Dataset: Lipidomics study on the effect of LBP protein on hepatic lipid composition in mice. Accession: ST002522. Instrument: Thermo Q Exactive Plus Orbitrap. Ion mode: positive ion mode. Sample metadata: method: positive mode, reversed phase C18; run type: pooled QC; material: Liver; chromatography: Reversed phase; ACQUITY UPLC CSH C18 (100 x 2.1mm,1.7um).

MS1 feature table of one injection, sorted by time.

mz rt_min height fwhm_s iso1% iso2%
665.5137 9.55 3.3e7 5 39 13
768.5516 9.55 2.9e7 6 43 14
687.4946 9.55 2.2e7 4 48 -
734.5681 9.60 2.3e9 5 44 11
1468.1282 9.60 7.0e7 5 90 43
1568.1599 9.60 2.4e7 5 113 67
731.6058 9.62 3.1e8 5 44 11
1494.1434 9.66 5.2e7 6 93 41
610.1836 9.68 1.3e8 4 60 36
760.5834 9.71 4.5e9 6 47 12
1520.1590 9.71 2.3e8 5 94 45
1570.1746 9.77 1.1e8 6 98 51
810.5989 9.78 2.9e9 10 52 15
1620.1905 9.78 1.4e8 6 104 56
202.6464 9.78 3.1e7 10 14 -
202.6525 9.78 2.1e7 10 12 -
202.8971 9.78 1.7e7 10 - -
1602.1439 9.80 8.1e7 7 103 56
792.5523 9.84 1.3e9 8 52 14
836.6140 9.84 1.1e8 9 53 16
1584.0968 9.84 8.7e7 6 104 52
538.5184 9.88 1.7e8 6 38 7
520.5080 9.88 8.7e7 6 36 8
582.5080 9.88 2.5e7 5 34 11
900.5947 9.88 2.4e7 5 53 19
758.5686 9.90 3.3e7 7 - -
658.5398 9.91 4.7e8 5 46 11
337.2728 9.91 2.0e7 6 24 -
818.6041 9.93 2.0e7 4 48 13
1596.1908 9.95 3.3e7 5 92 63
1578.1439 9.95 3.2e7 5 90 44
769.5558 9.95 2.5e7 6 - -
684.5554 9.96 6.1e7 8 53 14
786.5994 9.98 4.3e9 10 49 13
1572.1911 9.98 2.1e8 8 107 52
663.4534 10.02 1.2e8 7 44 11
680.4797 10.02 6.4e7 7 45 9
764.5734 10.04 2.8e7 7 57 17
848.6144 10.06 4.7e7 6 57 19
808.5805 10.06 1.8e7 13 47 -
718.5375 10.07 1.8e8 7 41 10
608.5245 10.07 7.4e7 12 42 9
733.6214 10.09 1.9e7 5 43 10
1554.1442 10.11 3.9e7 7 94 46
734.5697 10.13 2.1e7 10 50 17
568.5652 10.15 3.1e7 6 38 11
768.5525 10.17 2.0e9 10 47 12
1536.0972 10.17 2.4e8 7 95 49
627.5348 10.18 2.9e7 10 51 11
634.5397 10.21 1.4e9 6 44 10
617.5136 10.21 7.4e7 6 40 9
794.5675 10.21 7.2e7 7 53 18
337.2727 10.21 5.6e7 6 19 -
599.5028 10.21 2.1e7 7 53 14
718.5740 10.21 1.7e7 9 56 -
748.5843 10.23 3.8e7 6 45 10
639.4949 10.23 2.9e7 7 49 12
836.6143 10.25 2.8e8 6 55 16
745.6207 10.25 3.8e7 5 41 11
812.6147 10.28 8.1e8 6 52 15
710.5713 10.30 3.1e7 6 55 -
794.6050 10.30 2.3e7 6 52 -
540.5343 10.30 2.3e7 5 41 -
774.5991 10.31 1.4e8 8 46 12
1512.0976 10.31 3.1e7 6 86 50
744.5526 10.35 1.2e9 6 45 11
776.5575 10.35 1.0e8 6 47 -
1488.0975 10.35 7.3e7 5 91 42
603.5344 10.35 2.4e7 6 45 11
824.6143 10.37 1.7e8 5 52 15
720.5893 10.37 1.3e8 6 45 11
752.5572 10.37 6.8e7 6 52 12
806.5679 10.37 5.2e7 7 52 23
608.5246 10.39 3.0e7 6 - -
746.6042 10.41 2.3e8 7 46 11
658.5399 10.43 1.0e9 6 45 23
663.4948 10.43 5.8e7 5 48 23
313.2728 10.43 3.5e7 7 22 -
641.5139 10.43 2.7e7 6 47 -
339.2885 10.48 4.7e7 8 24 3
552.5339 10.48 1.8e7 6 39 -
684.5551 10.50 1.1e9 7 48 12
796.6197 10.50 8.1e7 7 53 15
689.5101 10.50 7.7e7 7 50 12
712.5870 10.50 3.2e7 7 57 15
667.5293 10.50 3.1e7 7 46 12
778.5722 10.51 3.2e7 12 41 -
794.5677 10.56 2.4e8 6 48 14
800.6144 10.56 2.3e8 7 49 14
622.5402 10.58 2.0e7 9 41 10
838.6299 10.60 2.2e8 7 52 16
862.6301 10.60 3.5e7 6 51 -
770.5677 10.62 1.8e8 6 47 13
813.6178 10.63 4.2e7 8 29 5
575.4295 10.63 3.3e7 6 43 9
684.2023 10.65 3.4e8 5 65 50
710.5709 10.65 2.5e7 6 54 -
752.5577 10.67 2.8e8 5 47 12
702.5426 10.67 2.9e7 6 38 11
782.5678 10.69 1.2e8 7 48 -
778.5732 10.69 4.2e7 7 52 -
772.6197 10.71 4.1e7 7 53 12
784.5786 10.76 2.1e7 12 41 -
691.5262 10.76 1.8e7 6 46 11
762.5994 10.78 6.6e8 7 46 12
686.5710 10.78 2.9e8 6 47 12
634.5401 10.79 2.5e8 7 43 10
785.6520 10.79 1.5e8 7 49 13
639.4954 10.79 2.1e7 9 36 8
759.6365 10.83 2.9e8 6 48 12
665.5112 10.83 2.0e7 6 52 15
643.5292 10.83 1.8e7 7 45 10
660.5556 10.85 4.9e8 7 45 11
339.2885 10.85 1.9e7 10 25 -
754.5741 10.87 1.8e7 6 49 10
788.6149 10.88 1.7e9 7 49 13
758.5686 10.88 4.8e7 9 50 -
1576.2224 10.88 2.8e7 5 105 48
728.5577 10.90 2.3e7 6 47 12
796.5829 10.92 1.5e8 6 49 14
811.6666 10.94 4.6e8 6 52 15
838.6300 10.94 5.2e7 8 57 -
712.5864 10.94 1.9e7 6 - -
770.5677 10.97 2.6e7 7 43 13
785.6522 10.99 9.3e7 6 47 14
814.6303 11.01 1.6e8 5 52 16
615.4946 11.04 2.7e8 6 42 9
575.5020 11.04 7.6e7 6 41 9
631.4693 11.04 2.2e7 6 43 13
593.5135 11.04 2.1e7 5 36 8
610.5399 11.06 1.1e9 6 41 9
313.2729 11.06 7.8e7 6 20 3
285.2206 11.06 6.3e7 6 21 2
566.5494 11.08 2.6e8 5 38 8
548.5391 11.08 1.8e8 6 40 7
588.5319 11.08 3.0e7 6 35 8
641.5098 11.13 3.1e8 7 45 9
601.5185 11.13 1.3e8 6 41 9
337.2728 11.13 1.0e8 10 23 -
339.2885 11.13 9.6e7 6 25 3
619.5293 11.13 9.2e7 6 41 9
640.6226 11.13 3.0e7 5 39 9
636.5558 11.14 2.3e9 6 43 10
657.4850 11.16 2.4e7 10 46 11
746.5679 11.21 1.8e8 6 46 12
660.5553 11.23 3.2e7 9 44 -
712.5865 11.23 2.7e7 6 51 -
796.5833 11.25 5.2e7 5 51 14
686.5708 11.28 1.6e8 6 48 13
691.5263 11.28 2.3e7 6 49 13
848.6512 11.30 2.0e7 7 52 17
772.5838 11.32 2.0e7 8 44 15
799.6671 11.36 1.7e8 6 53 14
831.6930 11.36 1.9e7 6 48 15
662.5712 11.39 1.6e8 6 46 12
667.5265 11.39 3.0e7 8 45 11
773.6519 11.41 1.5e8 7 48 13
802.6307 11.45 3.0e7 9 51 14
780.5889 11.47 4.5e7 6 53 11
804.5891 11.47 4.3e7 6 56 -
596.5968 11.48 1.3e8 6 45 9
748.6206 11.51 3.1e7 9 46 13
686.5713 11.61 2.8e8 6 49 -
691.5261 11.61 5.5e7 6 47 -
712.5868 11.61 4.0e7 6 52 -
714.6022 11.61 3.2e7 6 44 -
824.6516 11.63 2.5e7 8 57 16
624.5560 11.65 2.9e7 7 45 11
580.5654 11.67 1.8e7 6 43 8
758.2208 11.69 4.1e8 5 75 61
688.5865 11.69 1.6e8 6 45 12
693.5420 11.69 3.9e7 6 45 12
786.2534 11.69 2.9e7 5 72 60
650.5717 11.71 2.5e7 8 46 11
603.4613 11.79 4.1e7 7 40 9
780.5889 11.81 4.1e7 7 50 -
972.7326 11.85 2.0e7 6 69 23
835.6640 11.87 5.3e7 6 53 17
790.6306 11.87 3.9e7 6 50 13
816.6451 11.87 3.1e7 9 54 14
813.6827 11.89 2.7e9 6 53 15
1626.3584 11.89 4.7e7 5 102 59
203.4175 11.89 3.0e7 6 14 -
203.4236 11.89 1.8e7 6 13 -
787.6670 11.97 1.3e9 7 51 14
662.5708 11.97 5.2e8 6 46 11
688.5857 11.97 2.5e7 6 45 23
341.3040 11.97 2.4e7 6 23 -
645.5449 11.97 2.1e7 6 52 11
612.5554 11.99 2.7e8 6 40 9
577.5175 11.99 2.7e7 6 41 10
313.2728 11.99 2.1e7 6 23 -
617.5111 12.01 4.2e7 7 41 10
809.6492 12.01 3.4e7 9 48 16
638.5714 12.05 8.6e8 6 43 10
339.2886 12.05 9.7e7 7 23 3
603.5341 12.05 5.8e7 6 42 9
621.5451 12.05 2.0e7 6 50 10
643.5259 12.07 1.3e8 7 43 10
669.5417 12.19 3.7e7 8 49 11
664.5865 12.20 2.3e8 7 46 13
620.5969 12.20 8.9e7 5 43 9
602.5864 12.20 3.4e7 5 40 11
337.2727 12.20 2.6e7 5 22 2
341.3040 12.20 2.5e7 5 23 3
774.5991 12.22 2.1e7 7 50 13
594.5812 12.24 1.3e8 6 41 9
576.5701 12.24 5.8e7 6 41 10
463.4474 12.26 2.4e7 6 28 -
616.5637 12.26 1.9e7 6 44 9
810.6803 12.28 8.2e7 5 53 16
832.6619 12.28 1.8e7 5 53 16
815.6976 12.32 6.5e7 7 54 14
646.6127 12.33 3.0e8 7 46 12
628.6021 12.33 1.0e8 7 47 12
668.5946 12.33 3.9e7 7 46 11
784.6650 12.36 6.4e7 6 51 14
620.5971 12.40 6.3e7 6 45 11
789.6828 12.40 3.2e7 7 50 15
758.5685 12.40 2.9e7 5 48 -
602.5867 12.40 2.3e7 6 45 -
782.5684 12.40 1.8e7 5 51 -
810.5990 12.40 1.7e7 5 51 -
827.6984 12.43 3.2e7 7 53 15
269.2258 12.46 8.8e7 6 21 2
833.7083 12.50 1.7e7 6 58 16
801.6832 12.52 9.6e8 8 52 14
823.6645 12.54 5.6e7 9 56 14
832.2387 12.61 2.7e8 7 82 70
860.2710 12.63 2.0e7 5 77 70
269.2257 12.65 1.1e8 7 22 2
656.5947 12.74 1.8e7 7 44 11
634.6127 12.76 7.0e7 7 45 11
616.6021 12.76 2.6e7 7 43 11
624.6284 12.79 5.5e7 7 44 10
608.5972 12.83 4.0e7 7 43 9
798.6806 12.89 6.4e7 5 53 15
647.4582 12.91 6.9e8 5 46 11
803.6985 12.91 2.5e7 6 49 14
634.6129 12.93 5.4e7 6 43 10
616.6023 12.93 1.8e7 6 49 -
619.5263 12.97 4.8e7 5 39 8
974.7485 12.97 2.5e7 6 66 24
614.5714 12.99 2.4e7 6 41 -
815.6985 13.04 1.7e9 7 53 15
744.5912 13.04 1.7e8 7 53 15
727.5652 13.04 6.0e7 7 52 17
837.6798 13.04 5.7e7 11 49 15
203.9214 13.04 1.7e7 7 14 -
640.5870 13.08 6.9e7 6 45 10
666.6026 13.08 4.6e7 7 45 12
645.5421 13.10 1.8e7 6 45 8
694.5973 13.10 1.6e7 6 50 10
648.6285 13.26 1.4e9 6 47 11
630.6178 13.26 5.3e8 6 46 10
1296.2485 13.26 8.8e7 5 91 45
670.6101 13.26 5.4e7 7 47 11
749.7482 13.26 5.2e7 7 52 15
1318.2303 13.26 3.6e7 6 89 42
735.7329 13.26 3.2e7 7 53 15
1270.2327 13.32 2.2e7 5 82 41
622.6127 13.34 5.3e8 6 46 10
604.6018 13.34 2.2e8 6 45 10
644.5950 13.34 2.2e7 7 47 9
723.7329 13.34 2.0e7 7 56 14
1244.2177 13.34 1.9e7 5 87 40
812.6962 13.38 7.5e7 6 52 16
829.7143 13.38 2.0e7 6 49 17
906.2580 13.40 2.6e8 5 89 80
934.2857 13.40 1.7e7 7 89 74
817.7133 13.42 1.7e7 8 51 14
829.7141 13.55 4.3e7 6 52 15
269.2258 13.60 2.0e9 9 22 2
213.1634 13.60 2.3e7 9 14 -
672.6258 13.63 2.0e7 5 47 13
650.6442 13.66 2.6e7 6 46 11
760.6438 13.66 1.7e7 6 55 17
758.5683 13.70 2.1e7 5 46 -
806.5683 13.70 1.9e7 5 48 22
624.6286 13.70 1.7e7 6 45 10
662.6444 13.76 1.8e7 6 49 13
814.6694 13.78 7.1e7 5 56 18
784.6439 13.80 1.9e7 6 54 -
636.6285 13.85 3.6e8 5 46 11
618.6177 13.85 1.4e8 5 45 10
658.6103 13.85 2.9e7 8 48 12
737.7485 13.85 2.1e7 6 58 15
647.5580 14.00 3.0e7 6 45 10
786.6596 14.02 2.1e7 8 56 21
642.6030 14.02 1.9e7 6 43 9
980.2772 14.11 2.3e8 7 97 90
1008.3013 14.11 2.5e7 7 90 77
269.2258 14.15 5.6e7 5 22 2
650.6442 14.17 4.4e7 5 48 10
650.6442 14.33 7.8e8 6 47 11
632.6335 14.33 3.0e8 6 46 10
751.7640 14.33 3.6e7 6 51 14
1300.2800 14.33 3.2e7 6 93 46
672.6259 14.33 3.0e7 8 48 10
737.7485 14.33 2.2e7 6 54 15
1322.2617 14.33 2.0e7 6 97 47
736.6441 14.39 4.6e7 7 50 14
888.7058 14.50 2.2e7 17 63 -
812.6537 14.54 1.7e9 6 60 18
795.6276 14.54 4.1e8 6 60 17
840.6845 14.54 1.3e8 7 57 20
817.6076 14.56 6.3e7 6 56 16
203.1602 14.56 1.7e7 6 18 -
940.7370 14.63 6.9e7 6 65 -
1040.7693 14.63 1.8e7 5 72 28
269.2258 14.67 5.1e8 6 21 2
990.7536 14.67 2.3e7 6 77 28
914.7219 14.69 3.5e7 10 61 -
1054.2959 14.73 1.8e8 6 105 100
762.6594 14.73 7.7e7 7 54 16
1082.3214 14.73 2.1e7 8 99 89
864.7060 14.77 9.9e7 15 64 -
788.6751 14.77 5.5e7 24 55 27
664.6601 14.80 2.8e7 6 46 11
814.6908 14.82 9.2e7 27 55 -
838.6906 14.85 5.0e7 10 60 -
966.7527 14.90 1.3e8 7 70 -
1016.7692 14.92 3.6e7 5 74 28
914.7782 14.92 1.8e7 9 64 -
910.7464 14.94 1.8e7 7 72 -
890.7217 14.96 1.0e8 17 66 -
916.7368 15.00 2.2e8 10 65 26
940.7369 15.00 5.3e7 5 69 -
1440.9879 15.00 4.0e7 7 84 41
864.7060 15.04 8.6e7 6 59 -
1467.0025 15.08 1.7e8 10 91 45
599.5026 15.08 8.5e7 13 42 10
1449.9765 15.08 4.4e7 10 88 44
738.6596 15.08 2.7e7 7 46 15
971.7867 15.08 2.7e7 10 33 -
992.7682 15.12 4.7e8 6 72 27
1020.7999 15.12 2.8e7 6 79 31
938.7773 15.14 1.7e7 7 60 -
942.7518 15.16 4.1e8 10 68 -
764.6747 15.16 1.8e8 6 54 17
866.7212 15.17 2.4e8 12 61 -
790.6903 15.17 1.8e8 17 53 22
1493.0179 15.19 2.0e7 10 84 49
828.7062 15.19 1.7e7 11 57 -
1128.3145 15.23 1.9e8 4 108 109
916.7369 15.24 1.4e8 6 66 -
816.7058 15.26 4.6e8 9 56 19
890.7218 15.26 1.1e8 5 67 -
845.7359 15.30 1.9e7 19 37 11
840.7058 15.33 2.5e8 5 59 -
994.7844 15.35 1.2e8 5 73 41
968.7681 15.37 5.3e8 5 71 25
842.7209 15.39 3.8e8 14 - -
844.7296 15.39 7.7e7 16 - -
890.7783 15.41 2.4e7 7 61 -
868.7367 15.43 9.1e8 7 61 21
892.7368 15.43 5.5e8 5 62 -
942.7521 15.43 2.5e8 5 67 -
918.7521 15.46 8.1e8 14 64 -
886.7474 15.46 5.1e7 6 66 26
1469.0177 15.46 5.1e7 11 93 41
912.7618 15.48 3.8e7 6 57 -
894.7524 15.49 1.3e9 15 62 22
978.8470 15.49 1.8e7 15 77 28
944.7681 15.53 2.4e9 5 67 23
236.1887 15.53 3.4e7 5 22 -
236.4395 15.53 2.4e7 5 - -
932.7682 15.53 2.2e7 4 76 26
1028.8628 15.53 2.1e7 6 87 36
1014.8473 15.53 1.9e7 5 76 27
972.7956 15.54 6.3e7 12 62 23
830.7217 15.57 3.3e7 13 56 22
1202.3329 15.58 2.3e8 4 114 -
968.7683 15.61 7.2e8 5 70 -
994.7847 15.61 1.9e8 6 76 38
868.7372 15.63 8.3e8 8 61 21
880.7380 15.65 2.7e7 5 - -
842.7216 15.66 4.4e8 6 57 -
766.6909 15.66 1.1e8 5 51 13
882.7530 15.68 5.1e7 7 63 24
856.7371 15.68 4.1e7 10 59 23
804.7061 15.68 2.5e7 5 66 15
906.7529 15.70 1.2e8 5 67 21
792.7061 15.72 7.0e8 5 54 17
932.7680 15.72 4.5e7 6 70 36
946.7826 15.73 5.2e8 5 69 30
920.7681 15.75 2.0e9 6 66 23
818.7217 15.75 6.8e8 7 57 18
230.1886 15.75 2.3e7 6 24 -
996.8004 15.77 7.0e7 7 75 30
844.7372 15.80 1.4e9 8 58 19
944.7680 15.80 6.4e8 5 68 -
970.7842 15.80 3.7e8 5 70 29
211.1812 15.80 1.8e7 6 15 -
870.7526 15.84 2.3e9 8 60 20
217.6850 15.84 2.8e7 5 19 -
573.4863 15.84 2.3e7 5 39 -
217.9358 15.84 1.7e7 5 - -
940.8317 15.84 1.7e7 4 72 -
954.8461 15.84 1.6e7 5 76 33
